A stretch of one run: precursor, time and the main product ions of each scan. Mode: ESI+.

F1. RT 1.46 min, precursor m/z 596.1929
117.0095: 7.7 | 359.0733: 5.5 | 377.0796: 3.5 | 415.1451: 12.5 | 493.0909: 5.4 | 493.1169: 3.7 | 523.1054: 50.9 | 549.1667: 4.5 | 579.1679: 100.0 | 596.1927: 24.6

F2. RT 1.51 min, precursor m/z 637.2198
59.0626: 17.0 | 134.0940: 0.9 | 247.2055: 0.9 | 291.2311: 0.9 | 559.3698: 2.3 | 577.3870: 3.1 | 577.4104: 0.9 | 619.4243: 1.8 | 620.4349: 6.3 | 637.2181: 100.0

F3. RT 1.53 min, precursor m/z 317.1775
56.9653: 2.6 | 98.9731: 11.8 | 124.9898: 2.5 | 196.9218: 4.8 | 196.9554: 1.6 | 256.9657: 60.3 | 274.9772: 16.9 | 317.1791: 100.0

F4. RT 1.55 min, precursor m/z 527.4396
59.0627: 26.1 | 89.0578: 3.1 | 133.0923: 1.9 | 238.9963: 1.7 | 319.1986: 2.0 | 327.1977: 13.7 | 328.2037: 6.0 | 426.1737: 3.4 | 510.4072: 3.7 | 527.4430: 100.0

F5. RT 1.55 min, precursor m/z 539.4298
379.2765: 8.7 | 391.3532: 17.4 | 391.3695: 9.6 | 405.3603: 12.0 | 467.3884: 14.5 | 503.4130: 42.0 | 504.3687: 11.7 | 521.4218: 100.0 | 522.4207: 27.2 | 539.4344: 52.5

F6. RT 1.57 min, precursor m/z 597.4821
59.0628: 14.7 | 117.0114: 5.8 | 507.3175: 5.9 | 524.0994: 15.9 | 524.1359: 10.8 | 535.2837: 6.0 | 535.2944: 6.0 | 561.4615: 7.8 | 580.1670: 69.4 | 597.4824: 100.0

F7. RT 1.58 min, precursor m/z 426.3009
57.0329: 4.6 | 83.0885: 4.2 | 100.1140: 92.6 | 103.0416: 16.8 | 119.0883: 23.6 | 121.1041: 6.7 | 133.0613: 5.3 | 327.1922: 27.6 | 409.3327: 12.3 | 426.3062: 100.0

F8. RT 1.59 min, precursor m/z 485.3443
59.0630: 39.8 | 71.0865: 36.8 | 177.1145: 28.0 | 247.2072: 30.7 | 263.1349: 100.0 | 291.2340: 25.7 | 359.2026: 51.3 | 404.3552: 36.3 | 425.1535: 66.0 | 432.3488: 37.5

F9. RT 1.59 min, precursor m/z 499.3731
59.0619: 56.4 | 104.1074: 12.9 | 124.9944: 19.8 | 166.0581: 9.1 | 184.0739: 100.0 | 185.0785: 88.1 | 186.0805: 88.6 | 327.2859: 12.8 | 373.9801: 29.7 | 481.3371: 50.7

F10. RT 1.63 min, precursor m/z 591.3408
59.0632: 7.2 | 165.0953: 9.2 | 195.0358: 43.2 | 291.2338: 12.4 | 292.2340: 12.2 | 448.2532: 11.2 | 533.3314: 11.4 | 573.4599: 6.5 | 574.4030: 100.0 | 591.3459: 84.2

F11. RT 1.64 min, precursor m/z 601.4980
89.0604: 13.8 | 133.0856: 23.5 | 134.0886: 6.8 | 177.1123: 13.9 | 178.1152: 5.0 | 221.1400: 4.4 | 415.2542: 56.5 | 416.2544: 100.0 | 519.3236: 4.6 | 584.4409: 21.3

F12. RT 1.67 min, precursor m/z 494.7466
184.0645: 13.2 | 228.9981: 44.9 | 283.2661: 20.5 | 300.2924: 100.0 | 435.1660: 25.4 | 441.3307: 15.4 | 441.3573: 17.1 | 476.3909: 26.6 | 477.2263: 71.0 | 478.2240: 21.3

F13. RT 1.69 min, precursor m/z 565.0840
195.0363: 28.7 | 268.9438: 4.0 | 310.9992: 6.0 | 329.0038: 10.5 | 329.0188: 5.5 | 371.0526: 100.0 | 427.3350: 5.0 | 534.7909: 5.8 | 548.2063: 5.6 | 565.0898: 6.7

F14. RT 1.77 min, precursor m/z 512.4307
89.0610: 14.4 | 133.0863: 26.0 | 177.1121: 12.4 | 221.1382: 3.5 | 239.1489: 3.0 | 283.1758: 4.1 | 327.2020: 100.0 | 477.3949: 1.6 | 495.3892: 25.3 | 510.7795: 1.4

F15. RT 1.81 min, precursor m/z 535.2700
59.0626: 21.5 | 184.0726: 1.9 | 222.1587: 2.1 | 255.1510: 1.5 | 256.9679: 1.8 | 414.9545: 1.9 | 435.1727: 1.4 | 475.2173: 2.5 | 476.2265: 2.6 | 535.2730: 100.0

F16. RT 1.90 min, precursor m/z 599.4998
59.0633: 17.1 | 195.0311: 4.9 | 195.0396: 4.0 | 237.0811: 8.3 | 319.1954: 54.5 | 337.2098: 8.7 | 537.2198: 3.7 | 539.2286: 1.6 | 563.4738: 2.7 | 599.4947: 100.0

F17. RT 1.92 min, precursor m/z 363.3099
89.0597: 32.3 | 133.0853: 25.0 | 151.1010: 22.2 | 195.0345: 11.8 | 195.1210: 95.6 | 219.1431: 10.7 | 302.0214: 12.5 | 303.2215: 100.0 | 304.2295: 29.4 | 346.0268: 33.6

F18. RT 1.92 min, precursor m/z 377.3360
59.0622: 29.8 | 98.9756: 9.3 | 195.0383: 9.3 | 256.9624: 100.0 | 274.9789: 21.3 | 317.1797: 6.8 | 319.1899: 18.3 | 319.2041: 14.4 | 359.2915: 7.2 | 377.3308: 88.7

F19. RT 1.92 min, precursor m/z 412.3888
59.0629: 47.7 | 59.0722: 11.7 | 100.1139: 12.9 | 217.0133: 68.1 | 218.0189: 64.6 | 232.9794: 18.6 | 293.0065: 25.3 | 352.0388: 43.4 | 395.2301: 19.2 | 412.3894: 100.0

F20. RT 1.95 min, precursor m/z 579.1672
59.0624: 5.5 | 117.0111: 6.4 | 355.2184: 15.9 | 385.2901: 56.4 | 467.0396: 5.5 | 519.2438: 6.4 | 549.1514: 33.3 | 561.3734: 13.4 | 561.4822: 8.0 | 579.1648: 100.0

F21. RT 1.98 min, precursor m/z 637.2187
59.0630: 10.2 | 184.0735: 5.4 | 195.0443: 1.5 | 335.1316: 2.4 | 443.3072: 2.3 | 577.3616: 1.2 | 579.3885: 1.8 | 619.3721: 2.4 | 619.4361: 1.2 | 637.2187: 100.0

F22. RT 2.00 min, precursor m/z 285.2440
55.0547: 6.2 | 57.0747: 12.7 | 59.0626: 6.5 | 98.9773: 8.4 | 108.9138: 17.6 | 116.9626: 100.0 | 116.9709: 18.2 | 138.9660: 19.8 | 181.0249: 22.6 | 267.1780: 41.2

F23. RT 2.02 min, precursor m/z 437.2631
59.0633: 42.5 | 195.0290: 1.8 | 256.9677: 16.1 | 274.9715: 2.1 | 319.1935: 100.0 | 337.2089: 10.4 | 377.1574: 19.5 | 419.2964: 2.6 | 420.3112: 15.5

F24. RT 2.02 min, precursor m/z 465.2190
197.0759: 21.7 | 220.1252: 18.1 | 235.1494: 100.0 | 237.1673: 13.2 | 281.1154: 19.1 | 325.2076: 11.7 | 331.1396: 26.2 | 331.1546: 20.3 | 430.3458: 16.8 | 465.2171: 21.0

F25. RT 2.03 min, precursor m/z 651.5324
59.0624: 8.4 | 104.1082: 1.4 | 184.0706: 4.3 | 457.3045: 3.8 | 549.2940: 1.1 | 651.5287: 100.0

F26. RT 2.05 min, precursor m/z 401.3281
240.2318: 30.0 | 256.9686: 35.8 | 289.0768: 20.2 | 341.1837: 22.0 | 343.2881: 33.1 | 359.1852: 16.9 | 383.2956: 23.3 | 383.3166: 31.2 | 383.3243: 17.5 | 401.3331: 100.0

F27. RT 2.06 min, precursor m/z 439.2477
161.1313: 5.9 | 239.1471: 11.0 | 267.2842: 7.0 | 319.1957: 100.0 | 319.2246: 6.0 | 320.1966: 10.4 | 337.2075: 12.8 | 379.2168: 19.9 | 422.3595: 19.0 | 439.2488: 12.7

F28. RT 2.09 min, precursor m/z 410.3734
59.0624: 48.1 | 115.0738: 3.9 | 149.0235: 26.1 | 165.0845: 3.8 | 167.0410: 5.6 | 352.3198: 5.0 | 375.2515: 4.8 | 393.2198: 7.1 | 393.3215: 5.9 | 410.3757: 100.0

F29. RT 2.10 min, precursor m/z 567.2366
59.0630: 14.4 | 371.0530: 1.6 | 372.0609: 1.2 | 507.3403: 5.2 | 509.2845: 0.9 | 550.4565: 1.5 | 567.2360: 100.0

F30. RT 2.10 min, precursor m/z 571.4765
89.0604: 17.1 | 133.0857: 31.1 | 134.0885: 8.4 | 177.1105: 15.7 | 178.1161: 8.2 | 283.1794: 4.8 | 327.2006: 6.1 | 371.2284: 75.1 | 372.2299: 100.0 | 554.4374: 29.2

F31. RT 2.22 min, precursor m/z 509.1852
223.0497: 13.3 | 241.0647: 3.3 | 271.2076: 4.6 | 279.1195: 3.8 | 321.0280: 5.4 | 335.1797: 5.3 | 397.0562: 6.3 | 397.0698: 4.9 | 453.1226: 24.8 | 509.1838: 100.0

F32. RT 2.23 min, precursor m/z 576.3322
117.0696: 1.6 | 119.0861: 22.5 | 133.0630: 7.6 | 235.1436: 1.7 | 263.1287: 9.2 | 307.1226: 3.2 | 397.1995: 12.0 | 411.1815: 3.9 | 531.2703: 65.9 | 576.3287: 100.0

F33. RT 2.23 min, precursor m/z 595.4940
405.3793: 16.9 | 435.3444: 26.0 | 463.3726: 30.6 | 535.1953: 17.0 | 535.3054: 34.1 | 559.4594: 38.5 | 559.4800: 33.8 | 560.4794: 41.6 | 577.4794: 100.0 | 595.4851: 62.9

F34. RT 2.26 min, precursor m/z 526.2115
184.0750: 3.8 | 223.0489: 6.0 | 279.1139: 3.5 | 327.2025: 5.1 | 335.1779: 3.1 | 397.0629: 5.1 | 453.1269: 11.1 | 509.1808: 100.0 | 509.4007: 4.4 | 526.2098: 4.8

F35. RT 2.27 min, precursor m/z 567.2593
59.0627: 100.0 | 59.0850: 2.5 | 119.0857: 4.8 | 195.0357: 2.2 | 405.1936: 6.5 | 549.4341: 9.4 | 550.4469: 3.8

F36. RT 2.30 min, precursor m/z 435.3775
59.0625: 32.9 | 81.0697: 1.0 | 195.0363: 7.6 | 377.1944: 3.2 | 399.3461: 4.4 | 417.3281: 1.1 | 418.2267: 2.2 | 435.3733: 100.0

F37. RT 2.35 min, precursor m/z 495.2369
195.0349: 3.0 | 217.0173: 29.2 | 239.0012: 100.0 | 301.2044: 7.4 | 301.2224: 5.6 | 435.0875: 6.0 | 435.1604: 4.5 | 435.2112: 3.0 | 460.3795: 3.1 | 495.2432: 37.7

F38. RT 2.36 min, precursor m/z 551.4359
119.0851: 22.5 | 120.0881: 13.8 | 238.1661: 9.6 | 295.1943: 100.0 | 298.1385: 8.4 | 309.1310: 7.7 | 313.2031: 19.8 | 414.1966: 9.2 | 534.2928: 78.4 | 551.4328: 75.9

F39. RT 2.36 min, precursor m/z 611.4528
280.2347: 6.6 | 295.1963: 100.0 | 313.2065: 19.0 | 355.2204: 10.7 | 355.2375: 5.7 | 491.2236: 7.5 | 551.4346: 83.6 | 558.4639: 8.0 | 576.4697: 21.6 | 594.4742: 14.1

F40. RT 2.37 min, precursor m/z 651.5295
59.0627: 11.4 | 184.0719: 31.7 | 185.0776: 13.2 | 291.0426: 2.6 | 489.2246: 10.9 | 591.3811: 2.8 | 607.3919: 5.7 | 607.4249: 2.9 | 615.4516: 2.9 | 651.5333: 100.0

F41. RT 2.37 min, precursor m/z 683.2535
232.9833: 7.6 | 324.9044: 11.5 | 342.9161: 2.3 | 427.0133: 100.0 | 444.9940: 4.1 | 445.0208: 26.5 | 489.3537: 4.6 | 623.2262: 2.1 | 625.3032: 2.6 | 683.2542: 90.0

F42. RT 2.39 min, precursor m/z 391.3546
59.0622: 56.7 | 149.0233: 54.5 | 167.0321: 11.3 | 195.0403: 10.0 | 197.0412: 9.0 | 279.1645: 7.3 | 331.0369: 5.3 | 356.2881: 11.0 | 373.0655: 4.2 | 391.3548: 100.0

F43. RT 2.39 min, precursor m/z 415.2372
98.9745: 1.9 | 119.0844: 2.6 | 281.1772: 3.0 | 295.1937: 100.0 | 296.1994: 5.8 | 303.0769: 4.1 | 313.2030: 28.0 | 331.2226: 2.9 | 355.2193: 23.3 | 373.2299: 3.5

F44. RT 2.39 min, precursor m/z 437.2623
59.0623: 21.2 | 256.9636: 17.2 | 265.2577: 10.3 | 295.1956: 37.4 | 313.2066: 10.0 | 339.2865: 13.3 | 357.2943: 11.9 | 377.1949: 100.0 | 395.2113: 11.3 | 437.2608: 36.9

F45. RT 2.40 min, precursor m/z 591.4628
59.0622: 37.9 | 311.2182: 6.9 | 339.2467: 8.7 | 355.2808: 6.5 | 427.0013: 3.0 | 533.3464: 22.1 | 556.4396: 5.5 | 574.4232: 4.5 | 574.4515: 3.0 | 591.4549: 100.0

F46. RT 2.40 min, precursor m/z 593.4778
59.0620: 5.9 | 195.0333: 6.6 | 399.2300: 3.5 | 399.3041: 9.0 | 403.3553: 4.2 | 473.2401: 4.2 | 558.4539: 21.4 | 575.4651: 20.5 | 576.4686: 13.0 | 593.4719: 100.0

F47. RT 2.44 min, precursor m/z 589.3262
59.0624: 13.6 | 395.0745: 1.6 | 531.2826: 1.4 | 589.3267: 100.0

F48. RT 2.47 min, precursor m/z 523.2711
59.0630: 27.8 | 184.0712: 4.8 | 235.1480: 4.3 | 403.2117: 15.0 | 403.2451: 5.7 | 463.2186: 7.6 | 463.2308: 6.1 | 505.4189: 8.0 | 523.2693: 100.0

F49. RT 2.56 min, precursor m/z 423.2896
282.1612: 13.6 | 314.2771: 16.0 | 321.2103: 29.0 | 322.2123: 100.0 | 340.2238: 17.5 | 382.2298: 13.7 | 388.3127: 54.8 | 405.3696: 9.3 | 406.3276: 10.0 | 423.2953: 28.1

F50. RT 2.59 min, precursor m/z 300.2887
130.9378: 5.8 | 195.0357: 4.7 | 240.0096: 9.9 | 265.2091: 4.1 | 265.2448: 5.5 | 282.2411: 4.3 | 283.1745: 15.7 | 283.2295: 10.0 | 283.2621: 14.3 | 300.2932: 100.0

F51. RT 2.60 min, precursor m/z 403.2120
59.0661: 2.2 | 291.2387: 3.6 | 321.2106: 19.2 | 321.2255: 2.5 | 339.2331: 1.3 | 343.1953: 1.3 | 343.2141: 3.9 | 362.2294: 2.7 | 403.2115: 100.0

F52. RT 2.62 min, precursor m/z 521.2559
59.0633: 9.0 | 152.8893: 3.2 | 195.0324: 11.3 | 195.0408: 29.4 | 217.0183: 40.1 | 239.0003: 96.6 | 327.2262: 22.3 | 417.1275: 5.2 | 461.1747: 8.2 | 521.2561: 100.0

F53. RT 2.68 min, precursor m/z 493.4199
59.0645: 11.3 | 296.1949: 8.5 | 308.1173: 7.3 | 363.1750: 18.9 | 364.1766: 29.2 | 419.2316: 11.9 | 420.2422: 11.9 | 433.2427: 6.9 | 476.3070: 30.7 | 493.4265: 100.0

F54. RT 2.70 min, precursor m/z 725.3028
88.0762: 21.2 | 89.0787: 6.8 | 195.0363: 100.0 | 581.2449: 19.7 | 582.2423: 8.3 | 637.3079: 46.9 | 638.3160: 18.3 | 686.8007: 8.3 | 695.3076: 23.6 | 696.3438: 7.3

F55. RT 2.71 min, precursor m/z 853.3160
195.0366: 1.7 | 217.0168: 26.0 | 637.3066: 1.3 | 638.3096: 1.5 | 659.2847: 58.6 | 735.2633: 1.9 | 735.2955: 1.6 | 793.2090: 0.6 | 793.2966: 0.8 | 853.3138: 100.0

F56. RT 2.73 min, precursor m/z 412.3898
59.0633: 82.2 | 100.1123: 4.0 | 217.0174: 29.1 | 218.0245: 6.0 | 232.9736: 8.2 | 293.0053: 13.9 | 352.0360: 12.7 | 353.2659: 68.7 | 377.3348: 10.5 | 412.3922: 100.0

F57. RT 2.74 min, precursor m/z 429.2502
295.1927: 100.0 | 309.2117: 3.1 | 313.2072: 17.4 | 369.2326: 10.8 | 371.0565: 1.8 | 387.2476: 1.1 | 411.3454: 3.3 | 429.2521: 59.5

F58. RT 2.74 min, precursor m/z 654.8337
337.0232: 7.0 | 393.0857: 6.5 | 469.1167: 3.9 | 525.1799: 18.9 | 526.1818: 4.9 | 581.2422: 64.5 | 582.2459: 23.1 | 637.3034: 100.0 | 638.3085: 61.0

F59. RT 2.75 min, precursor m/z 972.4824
525.1794: 2.5 | 581.2414: 17.2 | 637.3047: 100.0 | 638.3010: 1.7 | 654.3309: 23.1 | 972.4789: 13.8

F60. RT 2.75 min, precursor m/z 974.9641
581.2424: 18.6 | 637.3040: 100.0 | 638.2968: 4.4 | 638.3165: 7.3 | 639.3122: 8.4 | 640.3011: 3.3 | 644.3158: 3.5 | 654.3278: 16.9 | 659.2845: 80.6 | 974.9571: 49.9

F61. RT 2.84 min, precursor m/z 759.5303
295.1937: 27.7 | 313.2042: 5.6 | 369.2316: 12.1 | 387.2433: 7.0 | 429.2521: 100.0 | 447.2611: 2.2 | 607.4592: 8.8 | 625.4717: 9.6 | 699.5009: 33.8 | 759.5262: 73.4

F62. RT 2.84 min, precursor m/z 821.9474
295.1996: 3.1 | 525.1827: 2.8 | 581.2274: 6.4 | 581.2508: 8.2 | 637.3010: 71.6 | 638.3057: 3.1 | 654.3293: 12.7 | 656.8135: 15.4 | 659.2862: 100.0 | 761.5516: 2.3

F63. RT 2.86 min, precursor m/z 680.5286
313.2711: 47.0 | 314.2783: 81.2 | 315.2797: 26.5 | 331.2854: 57.6 | 332.2881: 100.0 | 333.2907: 55.6 | 349.3139: 45.4 | 350.2565: 71.6 | 350.3161: 29.8 | 515.3986: 58.4

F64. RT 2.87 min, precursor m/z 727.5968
59.0623: 12.1 | 195.0355: 14.0 | 196.0403: 4.0 | 253.0904: 10.0 | 397.2498: 2.9 | 533.3000: 3.3 | 533.3234: 2.0 | 563.2679: 5.7 | 647.5370: 2.2 | 727.6014: 100.0

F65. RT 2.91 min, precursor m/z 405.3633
59.0630: 29.2 | 116.9694: 6.5 | 149.0193: 3.4 | 195.0384: 23.6 | 295.1987: 29.7 | 319.2898: 3.9 | 345.2943: 4.1 | 369.2316: 7.9 | 370.3008: 7.4 | 405.3678: 100.0

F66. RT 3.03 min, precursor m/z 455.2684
149.0278: 1.5 | 232.9796: 3.4 | 261.1126: 2.3 | 321.2113: 100.0 | 335.2224: 2.5 | 339.2256: 10.0 | 377.2196: 2.0 | 395.2492: 18.7 | 397.3166: 1.5 | 455.2666: 53.1

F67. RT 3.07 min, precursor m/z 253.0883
59.0625: 42.6 | 88.9380: 2.4 | 114.9537: 1.5 | 116.9681: 67.1 | 134.9781: 5.5 | 152.9890: 2.6 | 195.0360: 100.0 | 253.0878: 11.7

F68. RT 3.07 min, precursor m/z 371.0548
59.0630: 45.7 | 116.9684: 76.0 | 195.0375: 100.0 | 266.9961: 39.3 | 268.2679: 18.2 | 311.0076: 19.6 | 329.0094: 47.0 | 353.0414: 20.8 | 355.0716: 26.1 | 371.0598: 94.1

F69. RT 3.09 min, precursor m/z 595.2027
59.0629: 34.5 | 401.1858: 9.4 | 533.1683: 10.9 | 554.2573: 2.8 | 559.4878: 11.1 | 559.5095: 8.3 | 560.4732: 66.2 | 577.4948: 4.2 | 578.4919: 21.2 | 595.2056: 100.0

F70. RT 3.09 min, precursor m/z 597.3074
59.0620: 14.9 | 281.2465: 19.9 | 299.2485: 6.1 | 317.2685: 11.1 | 544.4904: 8.9 | 561.4985: 7.7 | 562.4906: 22.8 | 579.4694: 6.5 | 579.4949: 21.4 | 597.3004: 100.0

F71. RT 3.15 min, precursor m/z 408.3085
149.0242: 28.8 | 178.1231: 16.9 | 195.1221: 21.4 | 221.1755: 46.4 | 248.1549: 15.4 | 250.1771: 100.0 | 266.1707: 42.0 | 391.3417: 15.4 | 406.2889: 36.8 | 408.3080: 44.5

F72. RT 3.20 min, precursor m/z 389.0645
116.9674: 32.0 | 134.9771: 4.5 | 152.9871: 1.3 | 195.0352: 100.0 | 371.0519: 16.9 | 389.0681: 5.3

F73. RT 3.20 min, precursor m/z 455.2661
59.0630: 2.7 | 261.1068: 9.7 | 261.1924: 3.5 | 320.1900: 3.9 | 321.2087: 100.0 | 321.2390: 2.0 | 335.2307: 4.0 | 339.2162: 16.7 | 395.2432: 18.2 | 455.2677: 52.2

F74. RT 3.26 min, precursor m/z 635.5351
59.0617: 13.2 | 329.2376: 14.9 | 337.2138: 6.2 | 351.3056: 4.7 | 355.2168: 20.8 | 373.2222: 5.8 | 441.3185: 5.4 | 517.2628: 11.3 | 575.3051: 5.7 | 635.5294: 100.0

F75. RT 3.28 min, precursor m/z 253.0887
59.0626: 39.9 | 88.9371: 2.9 | 114.9514: 3.0 | 116.9678: 69.7 | 134.9776: 5.8 | 152.9884: 2.4 | 195.0359: 100.0 | 253.0894: 7.6

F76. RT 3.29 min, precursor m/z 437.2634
59.0625: 100.0 | 59.0840: 6.1 | 149.0243: 9.6 | 195.0408: 13.2 | 201.0448: 6.7 | 242.1968: 4.9 | 256.9595: 21.9 | 338.1995: 2.9

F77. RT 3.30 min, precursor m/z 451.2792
59.0623: 68.8 | 341.3174: 13.9 | 342.3115: 49.2 | 369.2906: 35.2 | 389.2761: 12.8 | 390.9884: 14.9 | 391.2480: 10.7 | 416.3436: 86.1 | 434.3519: 18.7 | 451.2800: 100.0

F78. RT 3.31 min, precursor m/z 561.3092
217.0177: 100.0 | 367.2827: 10.0 | 501.2794: 3.1 | 519.2921: 1.8 | 561.3069: 29.0

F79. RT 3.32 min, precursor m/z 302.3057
71.0894: 10.0 | 181.9847: 32.0 | 203.1843: 33.8 | 249.1813: 18.7 | 254.1056: 75.5 | 285.2624: 60.0 | 285.2695: 100.0

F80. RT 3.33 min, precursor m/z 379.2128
57.0734: 19.5 | 101.0625: 6.9 | 149.0217: 100.0 | 195.0375: 19.2 | 214.9487: 5.0 | 217.0176: 92.0 | 258.9792: 11.1 | 338.1937: 6.3 | 379.2155: 43.6

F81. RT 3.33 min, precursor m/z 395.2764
98.9404: 1.6 | 140.9865: 1.5 | 195.0276: 1.1 | 201.0452: 23.0 | 219.0621: 1.2 | 335.0630: 0.7 | 395.2742: 100.0

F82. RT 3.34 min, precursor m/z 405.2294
116.9659: 5.8 | 131.0693: 6.1 | 195.0387: 14.0 | 314.2729: 25.3 | 323.2263: 41.3 | 341.2354: 9.9 | 345.2071: 23.2 | 370.2939: 3.4 | 370.3184: 3.4 | 405.2243: 100.0

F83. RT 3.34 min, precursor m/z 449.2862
59.0614: 10.5 | 104.9911: 8.8 | 195.0350: 12.4 | 315.2291: 13.2 | 367.2812: 100.0 | 389.2617: 45.2 | 407.2587: 6.7 | 407.2928: 6.7 | 423.2935: 10.2 | 449.2856: 35.7

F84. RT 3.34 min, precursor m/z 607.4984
323.2253: 100.0 | 323.2539: 3.7 | 341.2368: 13.9 | 413.2733: 3.6 | 413.3307: 8.5 | 547.2429: 14.1 | 549.3464: 10.9 | 572.4764: 10.0 | 590.4752: 3.4 | 607.4979: 99.1

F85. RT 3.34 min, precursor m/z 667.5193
309.2095: 22.5 | 322.1982: 3.0 | 323.2252: 58.1 | 327.2102: 1.8 | 341.2383: 11.7 | 383.2498: 9.1 | 473.3546: 1.6 | 581.2449: 3.6 | 607.4944: 40.1 | 667.5162: 100.0

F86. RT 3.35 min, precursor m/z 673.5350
253.0871: 2.7 | 315.2115: 2.8 | 329.2425: 100.0 | 367.2790: 15.0 | 389.2621: 9.2 | 613.4854: 2.0 | 615.4327: 1.6 | 631.5146: 2.6 | 635.4540: 2.1 | 673.5303: 56.5

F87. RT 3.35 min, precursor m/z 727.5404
309.2102: 9.4 | 323.2233: 13.6 | 341.2376: 4.2 | 383.2497: 5.4 | 441.9854: 2.2 | 443.2681: 17.6 | 607.5000: 16.1 | 667.5118: 100.0 | 668.5040: 3.8 | 727.5341: 9.4

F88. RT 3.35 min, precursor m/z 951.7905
309.2146: 5.7 | 323.2238: 8.3 | 383.2486: 2.0 | 397.2596: 1.2 | 607.4945: 13.2 | 667.5119: 100.0 | 685.5344: 1.6 | 891.7042: 1.2 | 891.7593: 11.5 | 951.7816: 24.0

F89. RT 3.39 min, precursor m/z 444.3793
59.0630: 68.6 | 59.0862: 1.1 | 100.1114: 1.2 | 309.2088: 1.2 | 310.2136: 6.5 | 323.2239: 4.6 | 324.2296: 12.0 | 342.2412: 2.5 | 384.2512: 3.3 | 444.3801: 100.0

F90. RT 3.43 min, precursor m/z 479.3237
59.0632: 100.0 | 195.0350: 23.9 | 314.9904: 18.2

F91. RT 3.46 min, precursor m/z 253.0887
59.0625: 37.9 | 88.9377: 3.1 | 114.9525: 2.7 | 116.9681: 70.4 | 134.9776: 5.9 | 152.9879: 2.2 | 195.0358: 100.0 | 253.0898: 10.2

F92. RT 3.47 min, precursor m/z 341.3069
59.0622: 28.3 | 152.0610: 10.1 | 165.0678: 4.8 | 171.0561: 6.0 | 215.0269: 6.3 | 229.0391: 6.7 | 259.0742: 4.0 | 265.0572: 8.4 | 323.2241: 12.6 | 341.3052: 100.0

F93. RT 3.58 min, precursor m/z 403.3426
59.0608: 3.7 | 116.9713: 8.7 | 195.0476: 6.8 | 209.0790: 5.6 | 329.2390: 8.8 | 342.9515: 7.2 | 385.3273: 100.0 | 386.3070: 12.7 | 386.3426: 8.3 | 403.3387: 33.4

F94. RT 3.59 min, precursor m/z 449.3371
59.0623: 100.0 | 116.9688: 5.5 | 195.0378: 15.3 | 255.0950: 6.9 | 342.2998: 12.0 | 342.3161: 21.9 | 414.3302: 62.4 | 431.3773: 10.5 | 432.3338: 18.1 | 449.3424: 87.2

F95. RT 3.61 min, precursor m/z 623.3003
59.0622: 10.3 | 195.0372: 3.3 | 280.2318: 1.6 | 371.0522: 11.3 | 479.2842: 1.6 | 561.2520: 2.7 | 561.2842: 3.5 | 565.0922: 1.5 | 578.9905: 2.0 | 623.2956: 100.0

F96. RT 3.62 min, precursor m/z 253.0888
59.0628: 43.2 | 88.9381: 2.5 | 114.9522: 2.3 | 116.9683: 67.0 | 134.9787: 5.6 | 152.9884: 2.5 | 195.0358: 100.0 | 253.0892: 11.2

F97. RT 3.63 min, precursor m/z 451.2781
59.0621: 48.9 | 154.9336: 3.2 | 195.0409: 8.0 | 257.1796: 12.4 | 342.2973: 5.3 | 342.3168: 7.4 | 390.9726: 38.6 | 416.3395: 18.2 | 434.3537: 10.8 | 451.2787: 100.0

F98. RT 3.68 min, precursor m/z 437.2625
59.0617: 100.0 | 149.0184: 3.8 | 149.0330: 15.1 | 196.9178: 13.0 | 256.9599: 56.9 | 402.3453: 18.6 | 419.3528: 56.9 | 420.3681: 57.0

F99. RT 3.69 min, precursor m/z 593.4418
133.0849: 5.7 | 195.0347: 9.4 | 280.2353: 4.2 | 511.3584: 16.1 | 558.4655: 6.6 | 576.3443: 7.4 | 576.4155: 6.0 | 584.9272: 23.4 | 584.9575: 11.2 | 593.4442: 100.0

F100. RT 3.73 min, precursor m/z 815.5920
323.2252: 24.7 | 341.2363: 5.2 | 397.2621: 10.4 | 415.2716: 6.0 | 457.2825: 100.0 | 475.2936: 1.9 | 663.5208: 9.8 | 681.5302: 10.6 | 755.5683: 41.6 | 815.5894: 96.3

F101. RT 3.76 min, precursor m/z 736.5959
341.3032: 24.8 | 342.3086: 36.7 | 343.3109: 18.8 | 359.3149: 31.9 | 360.3181: 51.7 | 361.3217: 31.0 | 377.3458: 25.7 | 378.2901: 99.0 | 378.3481: 17.9 | 557.4438: 100.0

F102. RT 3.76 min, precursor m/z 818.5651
323.2261: 11.8 | 341.2361: 2.3 | 397.2604: 4.9 | 415.2735: 1.4 | 460.2591: 62.6 | 478.2690: 1.9 | 663.5240: 2.2 | 755.5705: 5.9 | 756.5736: 1.9 | 818.5677: 100.0

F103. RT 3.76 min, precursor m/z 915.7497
323.2275: 1.9 | 378.2896: 47.6 | 378.7886: 1.7 | 555.6618: 1.6 | 557.4453: 100.0 | 557.9435: 4.0 | 736.5979: 23.9 | 737.1046: 1.5 | 821.5023: 1.6 | 855.4898: 2.6

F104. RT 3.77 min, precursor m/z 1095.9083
378.2883: 31.3 | 378.7924: 23.4 | 379.2957: 5.6 | 557.4453: 70.6 | 557.9472: 100.0 | 558.4496: 56.7 | 736.6007: 12.9 | 737.1075: 20.3 | 737.5960: 32.1 | 916.7656: 6.6

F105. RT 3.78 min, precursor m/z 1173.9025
323.2252: 1.5 | 397.2682: 1.4 | 457.2835: 24.3 | 663.5256: 2.3 | 681.5408: 1.5 | 755.5716: 25.9 | 815.5883: 100.0 | 1173.8887: 5.2

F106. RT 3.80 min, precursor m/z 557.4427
131.0021: 3.5 | 223.0498: 4.8 | 245.1596: 8.3 | 323.2271: 21.6 | 341.2372: 4.4 | 341.3026: 3.6 | 378.2899: 100.0 | 397.2602: 2.5 | 415.2747: 9.3 | 557.4440: 72.7

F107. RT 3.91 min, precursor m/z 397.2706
149.0225: 13.3 | 150.0264: 8.1 | 217.0170: 4.5 | 256.9633: 3.9 | 277.0245: 6.3 | 314.9812: 5.4 | 323.2243: 73.2 | 341.2357: 15.6 | 380.2146: 10.0 | 397.2686: 100.0

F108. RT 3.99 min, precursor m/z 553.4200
59.0627: 16.8 | 116.9672: 5.4 | 195.0358: 51.3 | 217.0197: 3.7 | 323.2268: 4.1 | 397.2714: 3.2 | 433.2308: 3.4 | 457.2851: 7.5 | 493.1988: 3.3 | 553.4213: 100.0

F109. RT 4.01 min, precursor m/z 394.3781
59.0624: 100.0 | 149.0224: 4.3 | 150.0278: 3.2 | 195.1213: 11.4 | 232.9825: 8.9 | 293.0023: 9.2 | 335.0491: 2.7 | 377.2599: 2.7 | 377.3246: 12.5 | 394.3796: 41.9

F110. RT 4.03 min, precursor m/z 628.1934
223.0632: 23.5 | 266.9999: 17.0 | 281.0500: 19.3 | 297.0838: 8.0 | 341.0182: 18.7 | 355.0702: 88.5 | 371.1011: 100.0 | 429.0896: 14.7 | 445.1205: 26.3 | 628.1932: 53.9

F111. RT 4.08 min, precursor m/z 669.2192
59.0628: 23.6 | 195.0336: 1.1 | 279.0877: 0.5 | 669.2218: 100.0

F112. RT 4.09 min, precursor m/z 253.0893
59.0624: 28.4 | 88.9374: 2.0 | 114.9551: 3.8 | 116.9681: 59.5 | 134.9783: 5.0 | 152.9890: 3.0 | 195.0362: 100.0 | 253.0898: 11.0

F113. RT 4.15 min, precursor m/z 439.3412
80.9450: 7.0 | 89.0617: 2.9 | 239.1533: 3.2 | 258.9433: 6.7 | 351.3331: 1.9 | 361.3020: 2.0 | 381.2915: 6.1 | 403.3625: 2.1 | 422.3642: 17.0 | 439.3369: 100.0

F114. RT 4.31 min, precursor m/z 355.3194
59.0646: 15.2 | 103.0750: 16.8 | 165.0741: 15.6 | 175.1302: 8.0 | 267.0076: 11.9 | 295.0001: 10.4 | 303.3036: 8.4 | 338.3384: 28.2 | 338.3550: 27.1 | 355.3245: 100.0

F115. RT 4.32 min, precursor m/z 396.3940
59.0626: 73.5 | 71.0887: 5.5 | 101.0601: 5.2 | 113.1336: 11.9 | 119.0689: 3.8 | 149.0241: 100.0 | 249.0794: 7.6 | 261.1500: 13.7 | 379.2104: 63.5 | 396.3935: 45.3

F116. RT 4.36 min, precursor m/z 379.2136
149.0230: 75.9 | 154.9309: 24.2 | 214.9537: 100.0 | 217.0184: 32.8 | 230.9034: 8.6 | 256.9638: 16.4 | 258.9460: 23.9 | 258.9687: 34.7 | 344.3155: 21.0 | 362.3378: 8.1

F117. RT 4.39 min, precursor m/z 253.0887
59.0629: 38.8 | 88.9373: 2.6 | 114.9526: 2.5 | 116.9681: 61.7 | 134.9785: 5.4 | 152.9888: 2.2 | 195.0359: 100.0 | 253.0890: 10.4

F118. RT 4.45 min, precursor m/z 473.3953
59.0628: 96.0 | 59.0869: 1.2 | 116.9640: 3.3 | 195.0366: 17.9 | 237.0821: 5.4 | 279.0944: 6.5 | 390.9799: 2.0 | 413.2601: 1.4 | 413.3470: 3.7 | 473.3903: 100.0

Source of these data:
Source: Homo sapiens
Study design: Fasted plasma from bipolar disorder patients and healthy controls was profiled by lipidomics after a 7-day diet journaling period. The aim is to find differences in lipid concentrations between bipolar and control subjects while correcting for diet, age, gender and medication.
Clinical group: bipolar disorder (type I)
Material: fasted plasma
Method: positive mode QTOF
Study: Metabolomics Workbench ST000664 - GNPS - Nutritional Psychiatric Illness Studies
